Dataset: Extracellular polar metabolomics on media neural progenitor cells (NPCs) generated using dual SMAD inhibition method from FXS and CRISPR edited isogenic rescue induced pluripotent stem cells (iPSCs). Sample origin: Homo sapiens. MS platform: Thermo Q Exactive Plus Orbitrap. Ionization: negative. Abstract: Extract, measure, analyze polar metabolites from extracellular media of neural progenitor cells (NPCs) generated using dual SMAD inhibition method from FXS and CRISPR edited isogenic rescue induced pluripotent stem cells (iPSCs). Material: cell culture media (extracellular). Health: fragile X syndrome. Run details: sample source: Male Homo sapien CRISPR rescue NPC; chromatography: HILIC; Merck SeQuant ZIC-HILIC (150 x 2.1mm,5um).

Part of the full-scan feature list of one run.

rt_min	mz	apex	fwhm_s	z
11.46	235.921	6.4e4	117	-
11.48	131.082	1.9e5	20	-
11.48	94.976	1.7e5	9	-
11.48	147.055	9.1e4	43	-
11.48	172.070	6.2e4	12	-
11.51	134.972	1.2e5	84	-
11.51	95.012	7.9e4	23	-
11.51	156.954	7.3e4	41	-
11.51	212.937	6.8e4	72	-
11.53	126.019	7.6e4	65	-
11.56	94.992	3.2e5	6	-
11.56	252.931	6.0e4	77	-
11.58	172.969	1.2e5	14	-
11.58	165.066	6.1e4	33	-
11.60	133.051	6.5e5	12	-
11.60	108.019	5.3e5	29	-
11.60	160.051	3.4e5	53	-
11.60	190.073	2.4e5	32	-
11.60	184.062	2.1e5	43	-
11.60	166.061	1.9e5	32	-
11.60	156.056	1.6e5	52	-
11.60	191.057	1.6e5	30	-
11.60	158.035	1.4e5	27	-
11.60	135.067	1.3e5	22	-
11.60	137.046	1.2e5	4	-
11.60	165.077	1.2e5	22	-
11.60	76.003	1.2e5	30	-
11.60	172.051	1.1e5	30	-
11.60	142.040	1.1e5	33	-
11.60	151.062	1.1e5	33	-
11.60	158.071	1.0e5	22	-
11.60	232.084	9.4e4	10	-
11.60	226.073	9.2e4	19	-
11.60	134.017	8.9e4	65	-
11.60	115.014	8.0e4	20	-
11.60	117.045	7.9e4	30	-
11.60	144.019	7.6e4	9	-
11.60	207.088	7.5e4	17	-
11.60	219.088	7.3e4	13	-
11.60	122.071	6.8e4	20	-
11.60	92.974	6.6e4	56	-
11.60	152.970	6.6e4	33	-
11.60	153.066	6.5e4	19	-
11.60	182.046	6.5e4	14	-
11.60	201.089	6.4e4	7	-
11.60	192.077	5.8e4	19	-
11.63	211.073	1.3e5	22	-
11.63	213.078	1.0e5	32	-
11.63	162.959	9.1e4	77	-
11.63	180.957	6.8e4	45	-
11.63	158.126	6.1e4	56	-
11.63	74.989	5.7e4	9	-
11.63	122.043	5.6e4	29	-
11.65	172.965	1.3e5	43	-
11.68	136.935	7.5e4	46	-
11.68	234.933	7.2e4	65	-
11.70	96.055	1.3e5	30	-
11.70	218.068	6.3e4	17	-
11.70	94.040	6.2e4	9	-
11.72	90.008	7.1e5	22	-
11.72	105.045	6.4e5	56	-
11.72	150.066	5.2e5	32	-
11.72	93.008	5.1e5	32	-
11.72	162.066	4.6e5	23	-
11.72	144.056	3.4e5	32	-
11.72	133.040	3.0e5	22	-
11.72	146.071	2.9e5	43	-
11.72	164.046	2.7e5	29	-
11.72	135.030	2.4e5	22	-
11.72	201.078	2.3e5	32	-
11.72	150.030	2.2e5	32	-
11.72	123.019	2.1e5	30	-
11.72	147.030	2.0e5	6	-
11.72	196.062	2.0e5	20	-
11.72	228.089	2.0e5	19	-
11.72	185.083	1.9e5	23	-
11.72	183.067	1.8e5	23	-
11.72	174.066	1.8e5	32	-
11.72	225.089	1.8e5	19	-
11.72	119.060	1.7e5	32	-
11.72	89.013	1.7e5	32	-
11.72	200.057	1.6e5	30	-
11.72	212.094	1.6e5	32	-
11.72	204.089	1.5e5	22	-
11.72	203.093	1.5e5	22	-
11.72	164.082	1.4e5	42	-
11.72	135.019	1.4e5	30	-
11.72	255.100	1.3e5	4	-
11.72	243.100	1.3e5	4	-
11.72	176.046	1.2e5	30	-
11.72	140.045	1.2e5	30	-
11.72	191.093	1.2e5	22	-
11.72	177.041	1.2e5	32	-
11.72	176.082	1.2e5	22	-
11.72	241.084	1.1e5	23	-
11.72	110.043	1.1e5	46	-
11.72	217.073	1.0e5	27	-
11.72	185.046	9.7e4	36	-
11.72	137.046	9.6e4	17	-
11.72	190.062	9.5e4	6	-
11.72	189.041	9.5e4	14	-
11.72	229.084	9.4e4	43	-
11.72	215.093	9.4e4	16	-
11.72	182.046	9.2e4	4	-
11.72	123.030	9.0e4	20	-
11.72	136.014	8.5e4	13	-
11.72	197.083	8.3e4	10	-
11.72	134.960	8.3e4	82	-
11.72	84.019	8.3e4	29	-
11.72	141.066	8.1e4	30	-
11.72	224.094	8.1e4	10	-
11.72	141.030	7.7e4	6	-
11.72	158.054	7.7e4	14	-
11.72	253.084	7.7e4	12	-
11.72	258.100	7.6e4	4	-
11.72	180.077	7.5e4	23	-
11.72	79.029	7.0e4	29	-
11.72	221.067	6.3e4	4	-
11.72	215.057	6.2e4	17	-
11.72	96.044	5.9e4	30	-
11.72	257.116	5.7e4	26	-
11.82	238.870	3.6e5	16	-
11.82	155.036	6.9e4	10	-
11.83	318.848	1.5e5	15	-
11.84	240.871	5.4e5	16	-
11.84	234.872	3.2e5	16	-
11.84	236.870	2.0e5	17	-
11.84	94.003	1.8e5	30	-
11.84	146.054	1.2e5	10	-
11.84	199.073	9.6e4	33	-
11.84	98.035	9.2e4	30	-
11.84	104.024	7.6e4	10	-
11.84	118.004	7.2e4	10	-
11.84	138.055	6.8e4	42	-
11.84	218.068	6.6e4	10	-
11.84	108.032	6.2e4	10	-
11.84	188.093	5.6e4	9	-
11.85	237.871	3.6e5	15	-
11.85	239.871	1.8e5	17	-
11.85	315.849	1.0e5	16	-
11.85	312.850	9.9e4	16	1
11.87	133.051	5.1e5	10	-
11.87	94.992	3.2e5	10	-
11.87	316.848	1.2e5	19	-
11.87	317.849	7.4e4	17	-
11.87	97.003	6.9e4	17	-
11.87	320.851	6.3e4	16	-
11.89	242.873	2.0e5	16	-
11.89	94.976	1.6e5	12	-
11.89	386.034	8.7e4	10	1
11.89	149.035	6.5e4	7	-
11.97	392.864	9.4e4	100	-
11.99	172.949	1.5e5	13	-
12.04	91.029	6.8e5	10	-
12.04	133.051	5.2e5	7	-
12.09	184.937	6.5e4	69	-
12.11	172.950	1.4e5	17	-
12.13	119.024	3.1e5	30	-
12.13	146.035	2.7e5	32	-
12.13	94.003	2.5e5	6	-
12.13	94.976	1.9e5	12	-
12.13	191.057	1.6e5	29	-
12.13	147.030	1.5e5	25	-
12.13	205.073	1.4e5	26	-
12.13	132.019	1.3e5	10	-
12.13	169.051	1.1e5	25	-
12.13	151.061	1.0e5	29	-
12.13	170.046	9.8e4	25	-
12.13	142.040	9.7e4	30	-
12.13	137.046	9.6e4	17	-
12.13	118.004	9.0e4	23	-
12.13	162.030	8.6e4	30	-
12.13	176.082	7.9e4	23	-
12.13	172.051	7.7e4	30	-
12.13	227.105	7.2e4	7	-
12.13	117.045	7.2e4	39	-
12.13	188.093	7.1e4	35	-
12.13	182.046	6.9e4	25	-
12.13	189.041	6.6e4	29	-
12.13	190.062	6.6e4	32	-
12.13	100.003	6.3e4	23	-
12.13	174.041	6.1e4	9	-
12.13	212.057	6.1e4	17	-
12.13	219.088	6.0e4	16	-
12.13	132.038	5.9e4	20	-
12.13	93.045	5.9e4	6	-
12.18	94.976	1.7e5	12	-
12.18	172.950	1.5e5	23	-
12.18	122.043	5.6e4	61	-
12.18	153.066	5.6e4	27	-
12.21	133.051	5.0e5	6	-
12.21	74.992	2.1e5	176	-
12.23	95.060	5.9e4	7	-
12.25	170.942	5.0e5	13	-
12.25	94.992	4.0e5	13	-
12.25	88.969	9.2e4	12	-
12.25	172.938	7.2e4	6	-
12.25	201.040	6.5e4	20	-
12.28	115.029	7.2e4	19	-
12.28	123.030	6.6e4	7	-
12.30	148.014	6.8e4	33	-
12.33	139.039	7.4e4	254	-
12.35	135.067	1.3e5	7	-
12.35	217.073	7.0e4	30	-
12.38	133.051	5.8e5	6	-
12.38	108.019	5.0e5	14	-
12.38	107.024	4.6e5	30	-
12.38	124.050	4.4e5	29	-
12.38	152.046	1.9e5	29	-
12.38	166.061	1.6e5	25	-
12.38	94.003	1.6e5	17	-
12.38	200.094	1.3e5	32	-
12.38	140.045	1.2e5	19	-
12.38	135.019	1.2e5	30	-
12.38	158.035	1.2e5	30	-
12.38	165.077	1.2e5	25	-
12.38	203.093	1.1e5	29	-
12.38	76.003	1.0e5	17	-
12.38	104.024	9.7e4	4	-
12.38	98.035	8.7e4	9	-
12.38	199.073	8.6e4	30	-
12.38	212.057	8.0e4	9	-
12.38	115.014	7.3e4	7	-
12.38	141.066	6.8e4	42	-
12.38	153.066	6.4e4	22	-
12.38	180.077	6.4e4	13	-
12.38	141.030	6.3e4	7	-
12.38	115.050	6.2e4	12	-
12.38	154.940	6.2e4	17	-
12.38	94.040	6.1e4	7	-
12.38	79.029	6.0e4	7	-
12.38	122.071	5.7e4	13	-
12.38	149.054	5.6e4	9	-
12.40	94.976	2.0e5	4	-
12.45	145.091	6.2e4	10	-
12.47	255.040	1.0e5	23	-
12.47	145.102	7.2e4	14	-
12.47	138.055	6.6e4	155	-
12.50	397.041	2.1e5	20	1
12.50	321.060	1.4e5	19	-
12.50	203.088	1.0e5	25	-
12.52	185.090	1.5e5	25	-
12.52	379.031	1.5e5	20	1
12.52	209.009	1.2e5	14	-
12.54	313.186	4.0e5	22	1
12.54	320.063	2.7e5	17	1
12.54	146.094	1.1e5	17	-
12.54	219.066	8.5e4	22	-
12.54	132.037	5.6e4	20	-
12.55	341.046	6.0e4	24	1
12.62	91.029	4.6e5	13	-
12.62	191.093	6.7e4	14	-
12.62	118.021	5.7e4	20	-
12.64	172.965	1.5e5	62	-
12.66	126.055	3.8e5	35	-
12.71	172.950	1.5e5	12	-
12.71	114.027	6.3e4	27	-
12.76	96.044	8.0e4	72	-
12.76	232.937	6.9e4	108	-
12.76	235.953	6.4e4	42	-
12.76	220.101	6.4e4	13	-
12.76	173.960	5.8e4	10	-
12.84	341.192	1.4e5	10	1
12.84	369.052	5.8e4	45	-
12.86	94.976	1.7e5	6	-
12.86	136.935	7.6e4	188	-
12.86	234.928	7.5e4	55	-
12.88	188.057	1.3e5	14	-
12.88	135.067	7.9e4	12	-
12.88	172.051	7.9e4	6	-
12.88	203.093	7.9e4	16	-
12.88	185.046	7.4e4	10	-
12.88	211.073	7.3e4	14	-
12.88	142.040	6.2e4	12	-
12.88	218.068	6.1e4	6	-
12.90	91.029	6.8e5	6	-
12.90	133.050	4.3e5	22	-
12.90	94.976	1.7e5	12	-
12.90	94.003	1.1e5	10	-
12.90	132.019	9.6e4	7	-
12.90	191.093	8.2e4	14	-
12.90	173.094	7.5e4	13	-
12.90	199.073	7.4e4	13	-
12.90	169.051	6.6e4	9	-
12.90	76.003	6.5e4	12	-
12.90	98.035	6.4e4	14	-
12.90	153.066	6.1e4	7	-
12.90	155.045	6.1e4	49	-
12.90	117.928	5.9e4	35	-
12.90	118.003	5.7e4	6	-
12.93	391.180	7.8e4	29	-
12.95	173.110	1.1e5	14	-
12.95	343.064	6.6e4	45	-
12.98	173.095	1.3e5	9	-
12.98	229.062	1.1e5	30	-
13.00	195.086	3.8e5	36	-
13.00	522.332	1.1e5	15	1
13.00	485.027	9.1e4	24	-
13.00	153.055	5.7e4	29	-
13.00	137.060	5.7e4	42	-
13.02	91.029	3.5e5	7	-
13.02	543.295	8.6e4	18	1
13.02	178.072	7.5e4	92	-
13.02	384.193	7.2e4	32	-
13.03	565.294	1.4e5	19	-
13.05	156.077	6.3e5	20	-
13.05	521.328	5.4e5	14	-
13.05	347.216	3.4e5	17	-
13.05	174.101	2.9e5	19	-
13.05	347.070	2.0e5	24	1
13.05	695.441	1.7e5	13	-
13.05	162.022	5.8e4	23	-
13.07	172.950	1.4e5	11	-
13.07	94.950	7.1e4	19	-
13.07	164.115	5.8e4	13	-
13.10	178.058	1.8e5	32	-
13.10	173.096	1.4e5	11	-
13.10	370.202	1.3e5	22	-
13.10	111.044	5.7e4	37	-
13.10	559.275	7.1e4	22	-
13.12	154.061	2.0e5	37	-
13.12	94.976	1.7e5	6	-
13.14	91.029	5.3e5	7	-
13.14	213.084	7.4e4	35	-
13.17	95.012	7.7e4	27	-
13.17	107.037	7.0e4	7	-
13.17	109.003	6.0e4	19	-
13.17	94.040	5.9e4	6	-
13.19	74.989	6.3e4	92	-
13.24	110.071	1.0e5	39	-
13.24	235.079	7.9e4	30	-
13.26	172.949	1.6e5	62	-
13.29	94.992	5.9e5	4	-
13.29	133.051	4.2e5	19	-
13.29	94.003	1.4e5	29	-
13.29	165.077	8.2e4	35	-
13.29	123.030	8.0e4	7	-
13.29	84.019	7.3e4	9	-
13.29	220.084	6.2e4	12	-
13.29	207.088	6.1e4	6	-
13.29	188.093	5.8e4	7	-
13.29	196.902	5.7e4	16	-
13.31	91.029	7.1e5	14	-
13.31	147.030	1.0e5	9	-
13.31	146.054	8.6e4	12	-
13.31	172.051	7.3e4	12	-
13.31	176.082	6.9e4	27	-
13.31	213.078	6.9e4	22	-
13.31	190.062	6.7e4	6	-
13.31	217.073	6.5e4	6	-
13.31	232.937	6.4e4	12	-
13.31	185.046	6.3e4	30	-
13.31	170.046	6.3e4	13	-
13.31	118.004	6.3e4	12	-
13.31	115.029	6.0e4	12	-
13.31	182.046	5.6e4	7	-
13.34	89.013	1.0e5	16	-
13.34	162.030	9.5e4	14	-
13.34	177.041	7.8e4	16	-
13.34	94.985	5.6e4	20	-
13.36	84.942	9.5e4	340	-
13.36	173.960	6.1e4	9	-
13.38	172.965	1.5e5	22	-
13.38	272.884	1.4e5	72	-
13.43	117.927	7.9e4	42	-
13.46	133.051	4.7e5	10	-
13.46	147.030	8.2e4	6	-
13.46	190.062	7.0e4	9	-
13.46	155.035	5.9e4	7	-
13.48	91.029	6.2e5	6	-
13.48	195.905	1.3e5	61	-
13.48	142.040	7.6e4	35	-
13.50	113.935	7.6e4	12	-
13.50	232.937	6.5e4	12	-
13.53	114.932	3.7e5	12	-
13.53	79.956	1.0e5	16	-
13.58	162.959	6.5e4	20	-
13.60	114.027	5.7e4	17	-
13.65	91.029	6.3e5	10	-
13.65	94.976	1.9e5	10	-
13.67	133.051	4.2e5	9	-
13.67	94.003	1.1e5	9	-
13.67	76.003	1.1e5	4	-
13.67	137.046	9.7e4	20	-
13.67	100.003	8.7e4	42	-
13.67	97.003	7.5e4	4	-
13.67	117.045	6.1e4	14	-
13.67	109.003	5.9e4	6	-
13.67	170.082	5.9e4	81	-
13.70	134.959	6.5e4	66	-
13.70	152.071	5.6e4	29	-
13.72	232.937	6.7e4	7	-
13.74	238.987	5.9e4	10	-
13.79	203.093	9.1e4	16	-
13.79	172.051	8.3e4	19	-
13.79	217.073	7.6e4	20	-
13.79	170.046	7.2e4	17	-
13.79	232.937	6.7e4	23	-
13.79	115.029	6.1e4	9	-
13.79	192.078	6.1e4	12	-
